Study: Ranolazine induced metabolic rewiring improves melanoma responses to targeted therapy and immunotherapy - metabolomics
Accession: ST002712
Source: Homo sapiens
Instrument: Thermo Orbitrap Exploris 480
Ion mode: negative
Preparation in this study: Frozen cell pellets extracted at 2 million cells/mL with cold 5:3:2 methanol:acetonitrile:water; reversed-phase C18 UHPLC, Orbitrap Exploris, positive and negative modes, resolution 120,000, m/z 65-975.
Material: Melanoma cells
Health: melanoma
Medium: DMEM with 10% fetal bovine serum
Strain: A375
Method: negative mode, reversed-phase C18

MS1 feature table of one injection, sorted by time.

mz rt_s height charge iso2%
254.926 40 2.2e5 - -
736.934 40 2.1e5 - -
682.924 40 2.0e5 - -
668.929 40 2.0e5 - -
500.954 40 2.0e5 - -
418.933 40 2.0e5 - -
186.957 40 1.9e5 - -
676.978 40 6.9e5 - -
350.945 40 6.4e5 - -
432.948 40 5.6e5 - -
246.960 40 5.3e5 - -
542.962 40 4.7e5 - -
446.943 40 3.4e5 - -
734.936 40 2.2e5 - -
336.930 40 2.2e5 - -
582.957 40 1.9e5 - -
816.941 40 1.8e5 - -
402.938 40 1.6e5 - -
71.014 40 1.5e5 - -
130.051 40 1.2e5 - -
130.062 41 3.9e5 - -
610.970 41 3.8e5 - -
262.976 41 3.1e5 - -
610.950 41 2.5e5 - -
236.065 41 2.1e5 - -
364.940 41 2.0e5 - -
114.020 41 1.4e5 - -
380.935 41 1.4e5 - -
530.943 41 1.4e5 - -
154.062 41 6.2e5 - -
114.056 41 5.8e5 - -
346.056 41 3.0e5 - -
382.551 41 2.2e5 - -
447.985 41 1.8e5 - -
214.016 41 3.5e5 - -
73.030 41 1.7e5 - -
430.069 41 7.3e5 - -
129.056 41 6.6e5 - -
266.062 41 6.0e5 - -
131.091 41 5.9e5 - -
273.098 41 5.9e5 - -
257.103 41 5.1e5 - -
229.108 41 4.9e5 - -
216.031 41 4.8e5 - -
344.073 41 4.7e5 - -
115.040 41 4.0e5 - -
117.056 41 2.6e5 - -
95.025 41 1.1e5 - -
690.093 42 7.5e5 - -
704.109 42 6.8e5 - -
194.989 42 5.7e5 - -
772.096 42 3.9e5 - -
273.134 42 3.4e5 - -
786.112 42 3.2e5 - -
528.946 42 3.1e5 - -
143.071 42 2.3e5 - -
228.064 42 2.1e5 - -
677.982 42 2.0e5 - -
72.009 42 1.9e5 - -
211.059 42 1.6e5 - -
320.971 42 1.5e5 - -
922.986 42 1.4e5 - -
774.956 42 1.3e5 - -
529.988 42 1.3e5 - -
227.401 42 7.6e5 - -
772.997 42 6.5e5 - -
100.934 42 5.8e5 - -
74.025 42 5.5e5 - -
624.965 42 4.2e5 - -
127.997 42 4.1e5 - -
514.951 42 4.0e5 - -
706.968 42 3.4e5 - -
538.975 42 3.1e5 - -
596.955 42 3.0e5 - -
692.953 42 2.6e5 - -
544.959 42 2.3e5 - -
374.969 42 2.0e5 - -
68.014 42 1.7e5 - -
263.097 42 1.7e5 - -
744.065 42 1.4e5 - -
626.962 42 1.3e5 - -
708.966 42 1.3e5 - -
256.236 42 1.3e5 - -
716.997 42 5.8e5 - -
758.981 42 5.3e5 - -
879.045 42 5.3e5 - -
528.967 42 5.2e5 - -
306.981 42 4.9e5 - -
620.979 42 4.0e5 - -
813.016 42 4.0e5 - -
70.338 42 3.3e5 - -
672.991 42 2.9e5 - -
590.989 42 2.9e5 - -
157.087 42 2.7e5 - -
702.981 42 2.7e5 - -
171.103 42 2.7e5 - -
840.984 42 2.3e5 - -
68.780 42 2.0e5 - -
79.449 42 1.8e5 - -
937.002 42 1.8e5 - -
